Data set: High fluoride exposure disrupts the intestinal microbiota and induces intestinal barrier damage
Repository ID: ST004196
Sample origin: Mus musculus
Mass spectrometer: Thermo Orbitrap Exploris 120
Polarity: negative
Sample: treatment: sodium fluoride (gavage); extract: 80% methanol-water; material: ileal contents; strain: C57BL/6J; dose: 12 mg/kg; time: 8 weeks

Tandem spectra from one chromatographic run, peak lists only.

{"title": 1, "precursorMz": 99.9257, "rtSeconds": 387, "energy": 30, "mz": [76.915, 83.931, 99.926], "y": [1, 3, 100]}

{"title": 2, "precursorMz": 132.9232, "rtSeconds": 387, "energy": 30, "mz": [100.933, 115.920, 116.920, 132.923], "y": [24, 100, 3, 41]}

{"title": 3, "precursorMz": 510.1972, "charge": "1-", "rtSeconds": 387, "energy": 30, "mz": [99.009, 100.933, 130.926, 230.942, 283.263, 284.267, 316.265, 445.191, 492.189, 510.196], "y": [14, 100, 12, 15, 18, 34, 11, 19, 25, 21]}

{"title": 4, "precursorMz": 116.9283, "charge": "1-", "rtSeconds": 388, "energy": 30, "mz": [99.925, 116.928], "y": [1, 100]}

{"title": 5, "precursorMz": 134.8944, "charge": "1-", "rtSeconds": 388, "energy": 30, "mz": [134.868, 134.894, 134.922], "y": [2, 100, 1]}

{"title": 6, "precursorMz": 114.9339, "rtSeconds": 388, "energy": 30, "mz": [97.931, 99.926, 114.934], "y": [2, 4, 100]}

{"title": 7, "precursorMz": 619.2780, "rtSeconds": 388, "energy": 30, "mz": [99.926, 116.928, 117.929, 352.235], "y": [1, 100, 2, 2]}

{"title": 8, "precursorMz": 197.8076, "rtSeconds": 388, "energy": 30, "mz": [160.842, 162.839, 197.808], "y": [23, 65, 100]}

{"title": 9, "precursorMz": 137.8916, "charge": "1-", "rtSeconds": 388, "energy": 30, "mz": [93.034, 137.891], "y": [1, 100]}

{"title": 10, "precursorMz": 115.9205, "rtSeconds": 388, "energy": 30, "mz": [99.926, 115.920], "y": [5, 100]}

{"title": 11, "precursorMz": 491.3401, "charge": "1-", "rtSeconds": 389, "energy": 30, "mz": [175.116, 433.262, 434.264, 456.131], "y": [1, 100, 6, 1]}

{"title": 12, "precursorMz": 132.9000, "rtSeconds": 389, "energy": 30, "mz": [100.933, 115.920, 116.920, 132.900], "y": [22, 100, 3, 83]}

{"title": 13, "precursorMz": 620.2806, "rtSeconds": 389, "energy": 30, "mz": [116.928, 117.929, 119.112, 232.818, 310.236, 352.233, 486.923], "y": [100, 23, 2, 2, 2, 2, 2]}

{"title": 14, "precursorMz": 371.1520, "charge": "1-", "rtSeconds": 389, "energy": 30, "mz": [100.933, 101.934, 325.148, 327.162], "y": [100, 1, 1, 2]}

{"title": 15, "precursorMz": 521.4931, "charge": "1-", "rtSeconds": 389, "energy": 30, "mz": [57.945, 96.960, 116.929, 125.873, 152.996, 300.319, 501.280, 521.493], "y": [5, 1, 2, 1, 1, 1, 1, 100]}

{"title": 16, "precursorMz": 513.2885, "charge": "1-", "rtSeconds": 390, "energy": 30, "mz": [57.033, 77.046, 100.934, 125.873, 179.220, 220.097, 283.265, 353.416, 405.104, 513.287], "y": [4, 1, 5, 2, 1, 1, 1, 1, 10, 100]}

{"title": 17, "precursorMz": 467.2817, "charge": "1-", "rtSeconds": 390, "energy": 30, "mz": [51.927, 78.959, 96.960, 98.956, 100.934, 116.928, 140.012, 405.280, 406.281, 423.291], "y": [22, 20, 45, 27, 29, 100, 43, 36, 42, 32]}

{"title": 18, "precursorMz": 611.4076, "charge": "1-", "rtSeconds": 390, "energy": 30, "mz": [100.934, 116.928, 308.296, 338.268, 358.167, 465.304, 550.423, 551.425, 564.533, 565.537], "y": [31, 44, 49, 28, 27, 61, 95, 100, 76, 63]}

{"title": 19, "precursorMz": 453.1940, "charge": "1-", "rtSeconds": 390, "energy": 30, "mz": [100.933, 101.934, 116.928, 154.944, 172.954, 279.233, 379.157, 405.173, 407.279, 435.262], "y": [100, 2, 5, 5, 8, 1, 1, 2, 10, 2]}

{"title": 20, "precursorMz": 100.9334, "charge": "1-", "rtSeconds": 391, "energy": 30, "mz": [99.926, 100.933], "y": [1, 100]}

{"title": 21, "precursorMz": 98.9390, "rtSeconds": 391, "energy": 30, "mz": [97.931, 98.939], "y": [1, 100]}

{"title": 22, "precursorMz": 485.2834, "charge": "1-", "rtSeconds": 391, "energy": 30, "mz": [53.921, 80.965, 100.933, 101.933, 116.928, 398.183, 405.209, 485.281], "y": [4, 1, 18, 1, 18, 1, 1, 100]}

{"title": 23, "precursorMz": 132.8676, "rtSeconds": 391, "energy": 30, "mz": [100.933, 115.920, 116.920, 132.868], "y": [22, 100, 1, 32]}

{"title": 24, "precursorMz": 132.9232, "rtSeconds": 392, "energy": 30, "mz": [100.933, 115.920, 116.921, 132.923], "y": [23, 100, 3, 38]}

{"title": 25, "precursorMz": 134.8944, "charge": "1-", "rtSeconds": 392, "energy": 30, "mz": [134.868, 134.894, 134.922], "y": [2, 100, 1]}

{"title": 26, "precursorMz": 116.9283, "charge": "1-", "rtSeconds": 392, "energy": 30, "mz": [99.926, 116.928], "y": [2, 100]}

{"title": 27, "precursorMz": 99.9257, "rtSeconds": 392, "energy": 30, "mz": [83.932, 99.926], "y": [2, 100]}

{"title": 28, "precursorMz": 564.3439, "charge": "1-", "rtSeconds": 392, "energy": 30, "mz": [61.988, 78.959, 116.928, 141.960, 180.890, 196.039, 367.358, 421.268, 487.193, 564.343], "y": [6, 3, 6, 2, 17, 2, 18, 3, 2, 100]}

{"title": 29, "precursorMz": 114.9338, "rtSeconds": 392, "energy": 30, "mz": [97.931, 99.926, 114.934], "y": [2, 3, 100]}

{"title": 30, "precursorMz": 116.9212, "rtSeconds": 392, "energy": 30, "mz": [99.926], "y": [100]}
